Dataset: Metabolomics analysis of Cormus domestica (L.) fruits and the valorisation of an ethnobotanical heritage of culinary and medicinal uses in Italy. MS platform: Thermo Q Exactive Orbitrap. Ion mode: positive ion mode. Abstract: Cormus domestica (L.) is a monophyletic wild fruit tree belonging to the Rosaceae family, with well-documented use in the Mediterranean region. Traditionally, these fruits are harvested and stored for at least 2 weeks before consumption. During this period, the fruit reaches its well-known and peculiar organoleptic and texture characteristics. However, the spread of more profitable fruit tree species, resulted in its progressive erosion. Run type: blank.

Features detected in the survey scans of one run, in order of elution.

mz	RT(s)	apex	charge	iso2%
195.0176	668	3.7e5	-	-
206.0714	668	5.7e5	-	-
283.2629	668	2.9e5	-	-
331.2166	668	2.7e5	-	-
312.3259	669	3.5e5	-	-
287.1325	669	2.9e5	-	-
519.3649	669	7.0e5	-	-
353.3023	669	4.4e5	-	-
364.3571	669	4.1e5	-	-
397.3285	669	3.6e5	-	-
199.1691	669	2.9e5	-	-
281.1359	669	2.7e5	-	-
311.1827	669	2.8e5	-	-
493.3863	670	4.0e5	-	-
551.3915	670	3.5e5	-	-
764.8336	670	3.0e5	-	-
145.0494	670	9.4e5	-	-
537.3757	670	6.0e5	-	-
405.2429	670	6.0e5	-	-
187.1328	671	3.0e5	-	-
217.0469	671	2.9e5	-	-
211.1299	671	3.1e5	-	-
452.8586	671	2.8e5	-	-
307.2243	671	2.7e5	-	-
140.0680	671	6.5e5	-	-
138.9892	671	2.9e5	-	-
195.1225	671	2.7e5	-	-
162.9915	672	7.8e5	-	-
149.0060	672	7.0e5	-	-
383.3992	672	6.7e5	-	-
539.3911	672	6.2e5	-	-
141.0909	672	3.4e5	-	-
304.9333	672	3.0e5	-	-
124.9722	672	3.0e5	-	-
158.0867	673	2.8e5	-	-
145.0493	673	8.6e5	-	-
563.3914	673	7.1e5	-	-
172.0942	673	3.4e5	-	-
257.1357	673	2.8e5	-	-
162.9915	673	8.6e5	-	-
116.9904	673	4.3e5	-	-
393.3325	673	3.6e5	-	-
202.1799	674	2.9e5	-	-
287.1326	674	2.8e5	-	-
83.0102	674	2.8e5	-	-
166.0645	674	2.7e5	-	-
184.9768	674	2.7e5	-	-
565.4072	674	9.9e5	1	-
155.0009	674	3.2e5	-	-
265.1409	674	2.7e5	-	-
578.6595	674	7.4e5	1	-
325.2712	675	2.9e5	-	-
350.3415	675	1.6e6	1	-
832.5772	675	3.9e5	-	-
334.3078	675	2.0e6	1	-
312.3259	675	2.0e6	1	-
464.3731	675	1.7e6	1	-
145.0493	675	8.6e5	-	-
509.2848	675	5.9e5	-	-
811.6054	675	5.4e5	1	-
860.6082	675	3.8e5	-	-
304.9333	675	2.9e5	-	-
478.3887	676	2.3e6	1	-
397.3309	676	9.7e5	-	-
831.5737	676	6.9e5	-	-
456.4042	676	2.9e5	-	-
457.2710	676	1.9e6	1	-
355.2519	676	1.0e6	-	-
369.2311	676	5.4e5	-	-
503.2675	676	3.7e5	-	-
165.0882	676	2.9e5	-	-
553.4072	676	1.2e6	1	-
116.9815	676	5.7e5	-	-
74.0973	676	2.9e5	-	-
180.9091	676	2.9e5	-	-
149.0230	677	2.3e6	-	-
162.9915	677	8.8e5	-	-
143.0314	677	2.8e5	-	-
211.1299	677	2.7e5	-	-
443.3035	677	1.4e6	-	-
145.0493	677	7.9e5	-	-
859.6049	677	5.8e5	-	-
384.8712	677	2.8e5	-	-
255.1490	677	2.7e5	-	-
476.9065	678	2.9e5	-	-
421.3296	678	4.8e5	-	-
128.9887	678	2.8e5	-	-
579.4225	679	2.1e6	1	-
376.2972	679	8.5e5	-	-
422.2940	679	4.8e5	-	-
383.3990	679	4.4e5	-	-
492.4041	679	6.5e5	1	-
183.0262	679	3.4e5	-	-
493.3494	679	6.5e5	-	-
216.9993	679	2.7e5	-	-
298.1997	679	2.7e5	-	-
162.9914	680	8.3e5	-	-
245.0505	680	2.7e5	-	-
149.0230	680	2.3e6	-	-
311.1827	680	2.8e5	-	-
297.2786	681	6.6e5	-	-
319.2605	681	5.5e5	-	-
337.1983	681	3.1e5	-	-
149.0230	681	2.0e6	-	-
409.3284	681	8.3e5	-	-
145.0493	681	9.1e5	-	-
215.0885	681	2.8e5	-	-
209.0004	681	2.7e5	-	-
162.9915	682	8.6e5	-	-
94.0650	682	2.9e5	-	-
379.2451	682	2.8e5	-	-
368.1531	682	2.8e5	-	-
155.1067	682	2.7e5	-	-
149.0061	682	7.3e5	-	-
433.3302	682	7.2e5	-	-
182.0414	682	3.9e5	-	-
271.1513	682	3.2e5	-	-
155.1539	682	3.2e5	-	-
116.9903	682	6.1e5	-	-
255.1490	682	2.8e5	-	-
128.0704	683	3.7e5	-	-
193.0554	683	3.2e5	-	-
362.2404	683	3.0e5	-	-
366.3727	683	7.0e5	-	-
388.3547	683	6.3e5	-	-
116.9817	683	6.1e5	-	-
218.9196	684	2.9e5	-	-
167.0340	684	7.2e5	-	-
216.9993	684	2.8e5	-	-
89.9608	684	2.7e5	-	-
900.8048	684	4.0e5	-	-
780.6342	684	2.9e5	-	-
281.1358	685	3.1e5	-	-
235.0849	685	3.3e5	-	-
215.0522	685	3.1e5	-	-
141.9584	685	9.5e5	-	-
334.9146	685	2.8e5	-	-
145.0493	686	7.1e5	-	-
162.9915	686	9.0e5	-	-
385.3063	686	4.1e5	-	-
517.3702	686	3.7e5	-	-
135.9997	686	3.4e5	-	-
127.0730	686	3.1e5	-	-
289.9252	686	3.0e5	-	-
881.7560	686	2.9e5	-	-
469.3852	686	3.6e5	-	-
832.8204	686	2.7e5	-	-
243.2872	687	3.0e5	-	-
199.0575	687	3.6e5	-	-
298.1996	687	2.9e5	-	-
337.1982	687	2.7e5	-	-
922.7320	687	4.7e5	-	-
285.1307	687	2.9e5	-	-
310.8669	687	2.7e5	-	-
203.0425	688	4.0e5	-	-
184.9768	688	3.1e5	-	-
155.0008	688	3.0e5	-	-
584.8379	688	2.8e5	-	-
145.0494	688	7.9e5	-	-
921.7289	688	6.7e5	-	-
104.1068	688	3.1e5	-	-
141.9584	688	8.9e5	-	-
213.0730	688	2.7e5	-	-
161.0563	688	2.6e5	-	-
149.0230	689	1.8e6	-	-
162.9914	689	8.8e5	-	-
421.3286	689	4.9e5	-	-
202.1799	689	3.0e5	-	-
125.0959	689	3.0e5	-	-
444.4043	689	1.7e6	1	-
176.0227	689	3.2e5	-	-
166.0642	689	3.0e5	-	-
289.1772	689	2.7e5	-	-
472.4355	689	1.4e6	1	-
517.3472	689	9.2e5	-	-
149.0070	689	9.1e5	-	-
875.7300	689	8.8e5	-	-
511.3302	689	6.7e5	-	-
486.4513	689	6.1e5	-	-
839.6363	689	5.0e5	-	-
286.9588	689	3.2e5	-	-
139.1116	689	3.0e5	-	-
281.1357	689	2.7e5	-	-
352.3570	690	2.5e6	1	-
411.4304	690	5.3e5	-	-
349.2345	690	3.7e5	-	-
379.2451	690	3.3e5	-	-
247.0119	690	3.2e5	-	-
257.1356	690	3.1e5	-	-
155.1067	690	2.8e5	-	-
374.3389	690	2.0e6	1	-
306.8944	690	3.4e5	-	-
128.0700	690	3.3e5	-	-
536.1648	690	2.2e6	1	30
541.1201	690	1.3e6	1	-
149.0182	691	6.8e5	-	-
89.9608	691	3.3e5	-	-
167.0676	691	2.9e5	-	-
351.2502	691	3.8e5	-	-
231.0837	691	3.7e5	-	-
